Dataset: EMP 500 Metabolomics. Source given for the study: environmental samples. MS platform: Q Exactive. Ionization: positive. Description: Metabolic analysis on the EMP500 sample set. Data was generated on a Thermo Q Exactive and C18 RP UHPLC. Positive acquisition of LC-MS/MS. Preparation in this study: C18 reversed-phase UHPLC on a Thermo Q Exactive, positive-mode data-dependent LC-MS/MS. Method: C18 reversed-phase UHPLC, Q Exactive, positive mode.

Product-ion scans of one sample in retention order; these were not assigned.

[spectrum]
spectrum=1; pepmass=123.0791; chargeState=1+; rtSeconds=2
m/z | intensidad
53.9395 | 425
55.9348 | 1033
56.9653 | 204
71.9293 | 208
71.9407 | 360
72.9374 | 10000
79.0544 | 1357
81.0700 | 384
82.0527 | 7002
90.9477 | 4119
95.0492 | 1936
99.9480 | 209
100.9539 | 267
106.0256 | 250
108.9583 | 499
113.9637 | 2039
116.9660 | 317
123.0804 | 264

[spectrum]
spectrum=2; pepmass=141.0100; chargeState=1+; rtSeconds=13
m/z | intensidad
56.9427 | 150
56.9653 | 237
58.9538 | 3130
58.9981 | 104
59.9546 | 212
72.9374 | 401
76.9640 | 220
82.0139 | 996
84.9598 | 617
90.9478 | 316
94.9743 | 164
99.9799 | 760
100.0244 | 6802
101.0252 | 485
102.9702 | 168
113.9638 | 1113
117.9905 | 10000
118.0350 | 2212
118.9914 | 782
119.0359 | 140
123.0402 | 151
128.0191 | 162
130.0168 | 101
131.9744 | 491
136.0012 | 7974
137.0021 | 673
141.0068 | 142

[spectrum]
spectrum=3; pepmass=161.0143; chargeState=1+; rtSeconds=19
m/z | intensidad
59.9546 | 174
60.9510 | 1089
64.0162 | 575
74.9312 | 387
76.9282 | 342
78.9240 | 1074
84.9599 | 3450
88.9527 | 300
101.9771 | 825
102.9704 | 875
117.9906 | 343
118.8806 | 148
118.9915 | 1663
119.9878 | 10000
120.8783 | 683
120.9807 | 334
120.9888 | 409
125.9862 | 151
128.0194 | 516
129.0204 | 174
136.0013 | 334
137.0024 | 1409
137.9984 | 8672
138.9998 | 384
143.0037 | 381
143.9969 | 381
156.0085 | 223
161.0142 | 372

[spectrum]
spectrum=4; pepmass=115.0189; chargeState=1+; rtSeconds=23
m/z | intensidad
55.0548 | 268
56.9653 | 2339
69.0702 | 186
71.0294 | 1809
72.0282 | 555
72.0810 | 153
74.9312 | 10000
74.9756 | 139
80.0346 | 377
81.0333 | 167
82.0653 | 269
83.0256 | 384
84.0063 | 103
91.0230 | 183
92.0308 | 409
92.9415 | 164
93.0115 | 1038
97.0648 | 246
97.9914 | 155
98.0965 | 175
100.0244 | 379
102.0168 | 670
102.9896 | 113
104.0308 | 174
104.9079 | 609
113.0359 | 154
115.0189 | 106

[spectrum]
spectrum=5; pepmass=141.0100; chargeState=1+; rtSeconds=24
m/z | intensidad
56.9653 | 157
58.9539 | 3711
59.9546 | 296
74.9312 | 116
76.9641 | 238
80.9481 | 1898
82.0140 | 172
82.9451 | 1997
84.0446 | 114
84.9598 | 205
94.9743 | 183
98.0964 | 144
99.9799 | 841
100.0244 | 1462
105.0034 | 132
113.9638 | 178
116.9862 | 114
117.9906 | 10000
118.0349 | 482
118.9914 | 838
122.0431 | 116
122.0968 | 119
128.0194 | 216
134.9965 | 117
136.0012 | 8501
137.0021 | 750
141.0067 | 172

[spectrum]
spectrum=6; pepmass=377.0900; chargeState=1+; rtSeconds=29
m/z | intensidad
80.9480 | 985
82.9451 | 278
94.9745 | 141
112.9850 | 125
158.9728 | 159
164.9976 | 342
172.9887 | 235
183.0092 | 6646
184.0106 | 452
201.0198 | 9331
202.0211 | 713
242.0033 | 133
260.0147 | 107
271.0436 | 10000
272.0452 | 1060
289.0541 | 7910
290.0556 | 809
312.0703 | 218

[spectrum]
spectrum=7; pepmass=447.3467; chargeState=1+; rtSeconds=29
m/z | intensidad
80.9480 | 10000
82.9450 | 2983
96.9219 | 1609
98.9194 | 430
100.1122 | 338
101.0422 | 254
122.0964 | 216
202.8870 | 211
222.8986 | 208
235.0232 | 234
256.2250 | 262
320.7562 | 329
324.0896 | 274
347.0328 | 250
352.8105 | 266
386.0569 | 252

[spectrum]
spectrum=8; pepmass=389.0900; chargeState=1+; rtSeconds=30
m/z | intensidad
80.9481 | 1775
82.9451 | 617
101.0420 | 6548
164.9974 | 220
183.0092 | 5137
184.0107 | 437
195.0093 | 2063
196.0104 | 203
201.0198 | 7583
202.0212 | 519
212.8702 | 187
213.0199 | 4124
214.0217 | 403
230.8816 | 480
232.8780 | 264
248.8923 | 239
265.0780 | 504
271.0437 | 4878
272.0447 | 515
283.0435 | 10000
284.0450 | 1016
289.0541 | 4290
290.0558 | 471
301.0540 | 9624
302.0557 | 1000
324.0717 | 222
342.8145 | 204
360.7888 | 501

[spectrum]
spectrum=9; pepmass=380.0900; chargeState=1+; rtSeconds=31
m/z | intensidad
74.0967 | 183
80.9480 | 10000
82.9451 | 3992
96.9218 | 1003
183.0088 | 127
185.0064 | 1261
186.0083 | 163
201.0197 | 404
203.0168 | 2529
204.0185 | 551
205.0445 | 137
210.0503 | 635
212.8711 | 123
222.8980 | 125
230.8818 | 497
240.9106 | 435
248.8920 | 210
261.9926 | 170
273.0408 | 2079
274.0416 | 769
275.0377 | 362
280.8070 | 141
289.0528 | 170
291.0515 | 1663
292.0537 | 876
293.0479 | 425
319.9498 | 332
321.9479 | 544

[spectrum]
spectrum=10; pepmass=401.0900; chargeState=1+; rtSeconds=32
m/z | intensidad
67.0547 | 156
80.9481 | 2502
82.9450 | 499
101.0421 | 5059
176.9970 | 301
183.0094 | 1221
195.0094 | 4048
196.0110 | 278
201.0200 | 1868
213.0200 | 8115
214.0210 | 495
265.0778 | 173
277.0778 | 215
283.0436 | 9194
284.0449 | 824
295.0435 | 6992
296.0452 | 606
301.0541 | 10000
302.0555 | 781
313.0539 | 8193
314.0557 | 717
324.0719 | 162
336.0705 | 160

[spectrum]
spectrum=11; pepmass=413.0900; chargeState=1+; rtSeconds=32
m/z | intensidad
80.9480 | 531
82.9451 | 171
101.0421 | 2690
176.9977 | 140
195.0093 | 1899
196.0105 | 110
213.0200 | 4136
214.0213 | 265
277.0777 | 281
295.0435 | 8345
296.0453 | 751
313.0540 | 10000
314.0558 | 892
336.0701 | 213

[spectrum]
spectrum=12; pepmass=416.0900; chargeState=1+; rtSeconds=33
m/z | intensidad
80.9480 | 834
82.9450 | 174
101.0420 | 2715
102.0456 | 212
103.0378 | 259
178.9940 | 179
195.0090 | 354
196.0111 | 160
197.0062 | 1915
198.0078 | 435
199.0031 | 119
210.9868 | 116
213.0198 | 747
214.0211 | 363
215.0168 | 4160
216.0186 | 950
217.0143 | 223
295.0433 | 682
296.0451 | 530
297.0403 | 8120
298.0421 | 3335
299.0380 | 907
313.0534 | 889
314.0555 | 624
315.0509 | 10000
316.0530 | 4111
317.0487 | 1086
338.0678 | 233

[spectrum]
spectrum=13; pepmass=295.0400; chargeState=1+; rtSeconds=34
m/z | intensidad
58.9955 | 273
64.0162 | 236
67.0545 | 361
80.9480 | 4121
82.9450 | 1742
84.9600 | 338
101.0420 | 4248
119.0527 | 102
120.0810 | 244
141.0344 | 359
176.9986 | 111
195.0092 | 4412
196.0103 | 321
212.8709 | 236
213.0198 | 10000
214.0215 | 755
230.8812 | 680
236.0353 | 229
248.8914 | 402
254.0457 | 120
272.8260 | 271
277.0773 | 202
290.8370 | 289
295.0432 | 5132

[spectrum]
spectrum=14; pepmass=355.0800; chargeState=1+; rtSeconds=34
m/z | intensidad
80.9480 | 2349
82.9450 | 1146
101.0420 | 2416
141.0343 | 344
195.0092 | 2355
196.0109 | 274
197.0065 | 177
213.0198 | 4849
214.0212 | 649
215.0169 | 348
218.0697 | 262
219.0651 | 2856
220.0488 | 167
220.0672 | 169
222.8996 | 305
230.8807 | 187
237.0310 | 1393
237.0751 | 1219
239.0328 | 256
240.9097 | 519
255.0416 | 1945
295.0433 | 8325
296.0450 | 1503
297.0407 | 834
313.0537 | 10000
314.0556 | 1748
315.0509 | 996
336.0703 | 200

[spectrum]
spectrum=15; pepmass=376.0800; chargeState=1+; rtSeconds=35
m/z | intensidad
80.9480 | 10000
82.9450 | 2534
96.9223 | 188
101.0420 | 314
102.0499 | 498
119.0526 | 7720
120.0560 | 196
140.9029 | 157
164.1103 | 1494
195.0098 | 516
196.9378 | 233
213.0197 | 799
214.8673 | 235
222.8997 | 697
224.8959 | 265
230.8806 | 205
232.8788 | 629
240.9091 | 1255
242.9071 | 280
258.0331 | 2666
276.0438 | 1434
295.0432 | 1678
297.0404 | 151
313.0542 | 1676
315.0517 | 227
330.8309 | 185
352.8077 | 812
370.8182 | 565

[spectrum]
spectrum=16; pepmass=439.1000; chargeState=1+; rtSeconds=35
m/z | intensidad
69.9261 | 157
80.9480 | 10000
82.9451 | 3462
96.9219 | 1039
98.9190 | 198
101.0421 | 949
106.0488 | 167
110.9848 | 180
140.9808 | 161
203.0044 | 2449
221.0157 | 9941
232.8785 | 208
239.0264 | 1661
249.9159 | 195
297.1931 | 192
321.0501 | 4346
322.0617 | 993
342.7846 | 191
369.7210 | 180

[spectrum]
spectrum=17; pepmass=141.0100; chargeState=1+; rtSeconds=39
m/z | intensidad
56.9653 | 238
58.9538 | 3853
59.9545 | 236
70.0656 | 153
71.0496 | 202
72.9374 | 211
76.9639 | 215
80.9481 | 2654
81.0701 | 205
82.0140 | 151
82.9451 | 2318
84.9598 | 224
94.9748 | 150
95.0856 | 559
97.0650 | 283
98.0965 | 234
99.9799 | 786
100.0244 | 1531
111.0804 | 150
113.9637 | 633
116.9659 | 280
117.9905 | 10000
118.0350 | 584
118.9914 | 706
123.0803 | 235
131.9742 | 258
136.0012 | 8945
137.0021 | 692

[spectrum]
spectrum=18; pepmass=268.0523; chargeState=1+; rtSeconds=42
m/z | intensidad
56.9653 | 1687
74.9311 | 456
80.9480 | 6938
82.9451 | 2086
84.9597 | 271
98.9190 | 188
100.0245 | 1101
119.9877 | 175
163.0647 | 253
184.8310 | 178
186.8278 | 455
204.8383 | 521
209.0220 | 10000
210.0252 | 1207
211.0181 | 657
222.8497 | 1203
226.8931 | 181
227.0260 | 3904
240.8598 | 1512
244.9030 | 701
245.0365 | 8086
246.0405 | 230
246.0646 | 911
250.0422 | 2045
258.8698 | 571
263.0465 | 432
264.0753 | 2029
268.0520 | 1726

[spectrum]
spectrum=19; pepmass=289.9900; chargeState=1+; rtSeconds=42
m/z | intensidad
56.9652 | 1344
80.9480 | 5566
82.9449 | 277
84.9599 | 1440
102.9701 | 269
113.9637 | 549
175.0639 | 545
209.0219 | 287
224.8963 | 682
227.0262 | 443
239.0260 | 4456
242.9069 | 1163
245.0369 | 1412
248.0619 | 201
253.0519 | 202
255.0492 | 197
257.0365 | 10000
261.0293 | 497
262.0421 | 1331
266.0725 | 451
266.8277 | 668
266.9738 | 2849
267.0195 | 278
268.0521 | 222
275.0483 | 411
280.0524 | 1697
284.9844 | 1526
285.0306 | 276

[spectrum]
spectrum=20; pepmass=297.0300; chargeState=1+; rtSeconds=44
m/z | intensidad
56.9654 | 950
80.9480 | 4563
82.9451 | 2448
84.9599 | 2333
102.9703 | 402
151.1474 | 217
185.1148 | 557
214.8680 | 330
221.0168 | 306
232.8787 | 1014
232.9282 | 1353
238.0420 | 1371
239.0261 | 4856
250.8882 | 914
250.9392 | 549
253.8953 | 306
256.0521 | 3206
257.0367 | 10000
259.0378 | 454
262.0406 | 2106
273.8425 | 260
278.9736 | 2108
280.0524 | 1447

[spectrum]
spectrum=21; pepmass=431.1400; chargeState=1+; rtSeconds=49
m/z | intensidad
80.9480 | 4175
82.9451 | 1860
115.0576 | 4731
172.9891 | 1014
179.0152 | 230
197.0246 | 5425
198.0272 | 175
209.0247 | 3274
210.0282 | 211
215.0148 | 298
215.0355 | 9424
216.0374 | 657
217.0325 | 228
227.0357 | 9844
228.0371 | 763
229.0331 | 178
275.0387 | 174
299.0746 | 5117
300.0767 | 599
301.0743 | 290
311.0750 | 9912
312.0771 | 956
317.0855 | 5596
318.0872 | 573
329.0858 | 10000
330.0870 | 706
340.1021 | 192
352.1008 | 184

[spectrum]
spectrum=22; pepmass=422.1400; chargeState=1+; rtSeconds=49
m/z | intensidad
74.0967 | 348
80.9480 | 9614
82.9450 | 2935
156.9752 | 391
174.9857 | 927
181.0119 | 211
197.0257 | 825
198.0253 | 287
199.0221 | 4663
200.0232 | 1186
201.0188 | 392
215.0349 | 1962
216.0379 | 741
217.0328 | 10000
218.0345 | 3032
219.0299 | 1246
299.0740 | 301
300.0742 | 345
301.0718 | 5923
302.0734 | 2588
303.0690 | 1028
306.7639 | 427
318.0875 | 269
319.0824 | 7124
320.0836 | 3271
321.0798 | 1348
363.2919 | 198
408.4865 | 223

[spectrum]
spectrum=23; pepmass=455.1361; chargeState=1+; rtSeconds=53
m/z | intensidad
53.9920 | 127
80.9479 | 2639
82.9452 | 735
115.0577 | 1708
125.1039 | 167
169.0976 | 154
208.8292 | 168
209.0255 | 1053
227.0364 | 2263
228.0402 | 164
241.2634 | 211
314.9386 | 179
323.0750 | 6348
324.0772 | 881
336.1863 | 165
341.0862 | 10000
342.0872 | 1279
364.1038 | 214

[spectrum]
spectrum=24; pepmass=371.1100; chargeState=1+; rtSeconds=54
m/z | intensidad
55.0712 | 171
63.0727 | 164
80.9480 | 10000
81.0704 | 223
82.9450 | 4285
115.0578 | 1267
138.9070 | 222
184.2279 | 211
196.8650 | 260
197.0241 | 911
209.0245 | 1417
215.0353 | 1696
221.0814 | 754
227.0356 | 4270
228.0374 | 948
229.0320 | 424
230.8808 | 796
233.0808 | 1210
239.0916 | 338
251.0460 | 244
251.0911 | 465
269.0596 | 423
311.0749 | 5615
312.0770 | 1091
313.0727 | 443
329.0862 | 5181
330.0873 | 1406
331.0831 | 970

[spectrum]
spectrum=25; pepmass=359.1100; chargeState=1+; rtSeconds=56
m/z | intensidad
80.9480 | 4634
82.9451 | 593
94.9745 | 164
172.9887 | 179
197.0249 | 4827
198.0271 | 627
199.0218 | 189
215.0356 | 10000
216.0370 | 1292
217.0327 | 1062
220.0859 | 398
221.0805 | 2610
222.0640 | 167
222.0837 | 177
238.0526 | 153
239.0466 | 862
239.0913 | 1110
240.9098 | 218
242.9062 | 195
257.0573 | 1131
260.1134 | 231
299.0747 | 6821
300.0765 | 1199
301.0708 | 885
317.0858 | 7168
318.0870 | 1370
319.0833 | 667
340.1026 | 126

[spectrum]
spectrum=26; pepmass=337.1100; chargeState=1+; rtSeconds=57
m/z | intensidad
80.9481 | 2499
82.9451 | 767
84.9601 | 340
138.9536 | 166
141.0402 | 209
159.0504 | 2617
177.0167 | 240
181.0698 | 186
183.8963 | 185
187.0275 | 206
190.8477 | 177
199.0813 | 1068
201.0437 | 187
205.0381 | 385
217.0484 | 1340
218.0475 | 212
219.0542 | 701
233.0692 | 188
235.0337 | 204
235.0582 | 1066
243.0898 | 3718
244.0918 | 315
261.1003 | 10000
262.1023 | 1218
279.8918 | 174
290.8353 | 223

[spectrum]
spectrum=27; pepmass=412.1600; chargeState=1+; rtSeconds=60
m/z | intensidad
72.0816 | 221
74.0969 | 504
80.9480 | 6543
82.9451 | 2649
115.0579 | 407
158.9729 | 294
178.8291 | 236
190.0488 | 1259
190.8479 | 224
197.0247 | 4368
198.0268 | 351
208.0589 | 4243
209.0620 | 282
215.0153 | 503
215.0354 | 9512
216.0379 | 436
261.2451 | 218
274.1314 | 3501
292.0976 | 6304
292.1433 | 1523
293.1007 | 831
299.0746 | 6694
300.0792 | 414
310.1087 | 10000
311.0787 | 252
311.1086 | 1519
317.0862 | 5181
318.0862 | 320

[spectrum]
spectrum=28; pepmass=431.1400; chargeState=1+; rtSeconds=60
m/z | intensidad
63.9244 | 176
80.9481 | 10000
82.9450 | 4131
84.9604 | 303
115.0575 | 2747
192.2012 | 272
197.0248 | 1124
209.0251 | 357
215.0354 | 2651
216.0549 | 390
222.8983 | 216
223.0334 | 441
227.0362 | 2025
233.0089 | 368
299.0736 | 1157
311.0742 | 1990
317.0867 | 1453
329.0859 | 3469
336.1244 | 527
377.8068 | 234

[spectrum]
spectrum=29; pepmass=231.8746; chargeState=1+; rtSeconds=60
m/z | intensidad
62.9903 | 286
69.0702 | 311
74.9313 | 326
76.9284 | 280
80.9480 | 7207
84.9598 | 4998
102.9702 | 838
114.0914 | 8696
119.0526 | 10000
120.9810 | 248
127.1119 | 177
133.0685 | 609
158.9279 | 332
176.9384 | 925
186.9229 | 230
190.0469 | 192
190.8483 | 269
203.0585 | 301
204.9336 | 690
208.0585 | 1021
208.8584 | 237
208.9201 | 194
208.9548 | 1519
214.1044 | 262
222.9445 | 179
226.8795 | 839
226.9300 | 2178
227.0356 | 293

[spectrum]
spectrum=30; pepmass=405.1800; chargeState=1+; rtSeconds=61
m/z | intensidad
80.9481 | 2208
82.9450 | 759
190.0479 | 1677
197.0253 | 685
208.0587 | 5825
209.0600 | 545
215.0355 | 1237
230.8817 | 271
236.0804 | 206
267.1552 | 1466
274.1321 | 2163
275.1326 | 295
285.1216 | 1793
285.1662 | 1699
286.1262 | 321
286.1680 | 193
292.0985 | 5811
292.1428 | 1541
293.1000 | 673
293.1457 | 218
303.1315 | 5029
304.0996 | 158
304.1344 | 632
310.1086 | 10000
311.1106 | 1094
322.1092 | 210
333.1269 | 228
358.7933 | 218

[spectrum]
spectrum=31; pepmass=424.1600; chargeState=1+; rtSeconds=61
m/z | intensidad
80.9480 | 5591
81.0701 | 506
82.9451 | 2020
115.0577 | 10000
190.0479 | 1208
197.0250 | 1176
208.0588 | 4753
209.0250 | 2825
215.0356 | 2793
227.0357 | 6895
228.0372 | 431
274.1320 | 1805
286.1318 | 1827
292.0981 | 3679
292.1422 | 1235
293.1019 | 370
304.0982 | 4236
304.1419 | 1234
306.7654 | 362
308.7625 | 578
310.1087 | 6826
311.0750 | 6880
311.1096 | 646
312.0769 | 828
322.1088 | 8638
323.1116 | 794
329.0858 | 8008
330.0900 | 693

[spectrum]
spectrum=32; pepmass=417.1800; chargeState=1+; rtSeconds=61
m/z | intensidad
80.9481 | 336
81.0700 | 192
115.0577 | 4883
116.0612 | 101
190.0479 | 457
208.0588 | 1608
209.0249 | 509
209.0587 | 136
227.0355 | 1180
228.0368 | 115
267.1552 | 1092
285.1212 | 1381
285.1656 | 1091
286.1320 | 1976
286.1666 | 158
287.1340 | 196
303.1315 | 3623
304.0978 | 5112
304.1400 | 1617
305.0997 | 569
305.1434 | 165
322.1087 | 10000
323.1108 | 1140
345.1257 | 204
417.1823 | 132

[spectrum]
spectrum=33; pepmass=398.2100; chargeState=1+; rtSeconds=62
m/z | intensidad
80.9480 | 185
190.0478 | 494
208.0587 | 1532
209.0609 | 123
249.1430 | 140
267.1552 | 2703
268.1569 | 263
285.1212 | 4009
285.1656 | 2798
286.1230 | 432
286.1674 | 310
303.1316 | 10000
304.1333 | 1093
326.1482 | 213
398.2079 | 128

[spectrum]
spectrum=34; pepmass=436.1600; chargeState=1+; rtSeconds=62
m/z | intensidad
80.9480 | 403
81.0701 | 509
82.9451 | 137
115.0576 | 10000
116.0615 | 229
190.0480 | 294
191.0130 | 120
208.0586 | 918
209.0249 | 1576
210.0265 | 126
226.9991 | 118
227.0355 | 3813
228.0374 | 286
245.0096 | 110
286.1318 | 2112
287.1331 | 273
304.0978 | 4622
304.1417 | 1387
305.1013 | 634
305.1437 | 133
322.1086 | 8862
323.0754 | 4690
323.1112 | 944
324.0769 | 493
341.0859 | 5483
342.0880 | 631
345.1251 | 175
364.1020 | 125

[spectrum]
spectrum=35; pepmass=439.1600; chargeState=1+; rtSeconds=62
m/z | intensidad
80.9480 | 764
81.0700 | 701
115.0576 | 10000
116.0613 | 1042
117.0534 | 983
210.0555 | 560
211.0219 | 1316
229.0325 | 3218
230.0339 | 928
286.1317 | 1265
287.1339 | 731
288.1293 | 786
304.1421 | 755
305.1439 | 425
306.0949 | 3862
306.1393 | 450
307.0968 | 1520
322.1087 | 737
323.1106 | 463
324.1061 | 7295
325.0716 | 3977
325.1083 | 2905
326.0737 | 1569
326.1053 | 478
327.0717 | 535
343.0832 | 5122
344.0851 | 2357
345.0818 | 529

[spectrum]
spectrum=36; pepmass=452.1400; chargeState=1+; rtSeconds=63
m/z | intensidad
74.9314 | 165
80.9480 | 359
81.0701 | 165
115.0576 | 4893
116.0609 | 153
170.0491 | 149
188.0593 | 399
206.0255 | 1154
206.9910 | 674
224.0363 | 1599
225.0025 | 10000
226.0058 | 360
243.0129 | 9951
244.0164 | 344
248.0181 | 130
261.0230 | 248
302.1092 | 1740
320.0757 | 5303
320.1162 | 253
321.0795 | 381
338.0862 | 3523
339.0529 | 6108
339.0869 | 227
340.0559 | 412
357.0635 | 2971
358.0648 | 247
361.1012 | 148
380.0796 | 127

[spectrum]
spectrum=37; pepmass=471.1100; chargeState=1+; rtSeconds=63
m/z | intensidad
74.9315 | 112
80.9480 | 391
81.0700 | 250
82.9452 | 111
115.0577 | 4363
116.0615 | 122
206.9912 | 651
207.0360 | 171
225.0026 | 10000
226.0054 | 272
243.0130 | 9297
244.0162 | 283
261.0227 | 160
321.0878 | 134
339.0531 | 8057
340.0560 | 417
357.0637 | 4045
358.0664 | 280
380.0813 | 127

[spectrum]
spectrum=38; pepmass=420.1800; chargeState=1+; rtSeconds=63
m/z | intensidad
80.9480 | 4753
82.9450 | 1727
115.0577 | 4414
117.0534 | 651
133.0680 | 364
192.0454 | 506
210.0556 | 1080
211.0218 | 569
225.0022 | 1024
229.0323 | 1156
243.0128 | 1168
267.1555 | 467
285.1660 | 701
286.1313 | 1208
286.1671 | 395
287.1199 | 797
288.0267 | 378
288.1280 | 1110
304.1414 | 945
305.1275 | 2866
306.0951 | 4893
306.1338 | 1610
307.0969 | 1864
308.0940 | 445
324.1061 | 10000
325.1079 | 4285
326.1037 | 1037
339.0534 | 717

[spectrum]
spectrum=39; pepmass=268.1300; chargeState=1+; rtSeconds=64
m/z | intensidad
55.0547 | 386
77.0058 | 542
79.0015 | 482
80.9480 | 147
81.0700 | 152
83.0856 | 776
84.0889 | 117
133.0682 | 10000
134.0717 | 2051
135.0639 | 9360
136.0672 | 1030

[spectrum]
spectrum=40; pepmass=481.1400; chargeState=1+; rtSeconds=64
m/z | intensidad
80.9480 | 453
81.0700 | 136
82.9451 | 151
84.9597 | 379
115.0577 | 3096
217.0207 | 2153
235.0313 | 10000
236.0340 | 287
253.0416 | 1475
258.0475 | 168
349.0817 | 4473
350.0869 | 319
367.0937 | 106

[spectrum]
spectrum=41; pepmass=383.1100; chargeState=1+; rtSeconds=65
m/z | intensidad
80.9481 | 1732
81.0701 | 646
82.9449 | 709
96.9220 | 291
115.0577 | 10000
116.0608 | 407
209.0250 | 1871
210.0267 | 218
227.0355 | 4536
228.0374 | 636
229.0323 | 366
230.8817 | 241
232.0850 | 123
233.0806 | 2642
234.0831 | 217
251.0468 | 1316
251.0900 | 1167
269.0571 | 1932
270.0583 | 128
305.1085 | 460
323.0749 | 7285
324.0770 | 1238
325.0725 | 569
341.0860 | 8311
342.0879 | 1509
343.0849 | 542
360.7888 | 250
364.1013 | 127

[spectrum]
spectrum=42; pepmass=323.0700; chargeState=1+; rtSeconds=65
m/z | intensidad
58.9955 | 117
61.0111 | 139
73.0109 | 130
80.9480 | 3989
81.0700 | 1077
82.9451 | 1458
96.9219 | 449
115.0577 | 10000
116.0610 | 152
155.0501 | 318
209.0248 | 2157
227.0356 | 4861
228.0369 | 337
230.8820 | 169
248.8911 | 143
305.1082 | 361

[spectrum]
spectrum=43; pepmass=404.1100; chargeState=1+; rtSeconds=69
m/z | intensidad
80.9480 | 10000
82.9450 | 3301
115.0577 | 339
133.0681 | 3572
160.0536 | 220
212.8709 | 308
226.8578 | 195
230.8812 | 1108
248.8909 | 289
272.0491 | 767
290.0588 | 298
341.0871 | 263
358.4240 | 224
358.7934 | 864
376.8081 | 235
389.7071 | 193

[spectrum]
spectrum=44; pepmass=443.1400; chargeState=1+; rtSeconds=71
m/z | intensidad
53.0519 | 321
80.9481 | 6870
81.0703 | 482
82.9451 | 3281
96.9219 | 695
115.0577 | 8662
209.0248 | 3140
215.0346 | 1587
227.0358 | 7925
237.8921 | 465
305.1115 | 404
311.0755 | 7710
312.0774 | 586
323.0744 | 6870
329.0868 | 10000
330.0867 | 482
341.0860 | 8721
342.0887 | 831

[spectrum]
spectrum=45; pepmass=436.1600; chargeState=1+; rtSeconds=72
m/z | intensidad
69.9469 | 264
74.0968 | 2915
80.9481 | 10000
82.9450 | 3301
96.9218 | 468
115.0574 | 2544
129.9563 | 311
149.0235 | 460
209.0251 | 1508
227.0357 | 3728
286.1320 | 1949
304.0979 | 3323
304.1410 | 1230
316.0018 | 287
322.1090 | 7422
323.0757 | 4128
323.1104 | 517
341.0862 | 8462
342.0875 | 530
386.3407 | 484

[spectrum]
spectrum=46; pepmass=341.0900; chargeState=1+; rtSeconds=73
m/z | intensidad
80.9481 | 4775
81.0701 | 410
82.9449 | 1616
115.0577 | 4841
122.0027 | 210
209.0249 | 3313
226.9988 | 1043
227.0355 | 7202
228.0367 | 385
230.8835 | 663
240.9105 | 294
244.0173 | 255
245.0100 | 1062
248.8916 | 309
250.8895 | 262
276.9595 | 264
297.7482 | 261
323.0748 | 8062
324.0772 | 528
341.0859 | 10000

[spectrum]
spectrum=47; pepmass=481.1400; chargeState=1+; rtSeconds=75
m/z | intensidad
80.9480 | 381
81.0701 | 108
82.9450 | 130
84.9597 | 438
115.0577 | 1032
217.0207 | 2166
235.0313 | 10000
236.0337 | 289
253.0416 | 1464
258.0469 | 158
349.0818 | 4392
350.0899 | 346
355.0820 | 130
367.0898 | 149

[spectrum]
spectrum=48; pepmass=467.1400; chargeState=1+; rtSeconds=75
m/z | intensidad
80.9480 | 339
82.9449 | 141
115.0576 | 1357
209.0249 | 789
219.0540 | 213
220.0556 | 229
221.0252 | 397
221.0515 | 259
227.0355 | 2137
228.0373 | 160
239.0355 | 1348
240.0374 | 122
323.0749 | 2852
324.0768 | 346
333.1037 | 156
334.1055 | 237
335.0741 | 6025
336.0764 | 750
341.0859 | 3767
342.0890 | 431
353.0860 | 10000
354.0883 | 1144
376.1034 | 196
467.1382 | 178

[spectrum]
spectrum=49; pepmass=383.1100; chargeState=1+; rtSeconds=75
m/z | intensidad
80.9481 | 1667
81.0701 | 278
82.9451 | 660
115.0576 | 2198
155.0502 | 349
209.0248 | 2039
210.0264 | 109
227.0355 | 4778
228.0368 | 566
229.0331 | 218
233.0806 | 2192
251.0470 | 884
251.0903 | 944
269.0572 | 1599
270.0589 | 177
323.0749 | 7773
324.0770 | 1339
325.0708 | 503
341.0860 | 10000
342.0877 | 1934
343.0831 | 800
360.7878 | 190
364.1024 | 226

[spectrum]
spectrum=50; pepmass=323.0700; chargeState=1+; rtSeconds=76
m/z | intensidad
80.9480 | 4575
81.0700 | 709
82.9450 | 1912
96.9217 | 497
115.0577 | 3989
155.0499 | 1281
190.8480 | 317
191.0130 | 113
208.8588 | 347
209.0248 | 3784
210.0255 | 318
227.0355 | 10000
228.0364 | 745
304.1451 | 100

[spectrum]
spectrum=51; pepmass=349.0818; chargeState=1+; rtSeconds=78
m/z | intensidad
80.9481 | 2192
81.0700 | 235
82.9451 | 629
84.9598 | 1371
102.9703 | 232
115.0577 | 2081
207.0362 | 112
217.0207 | 1964
217.1623 | 138
218.0724 | 332
227.0773 | 348
230.8813 | 269
232.8787 | 378
235.0313 | 10000
248.8920 | 159
250.8897 | 249
253.0419 | 1572
344.8121 | 315
349.0817 | 767
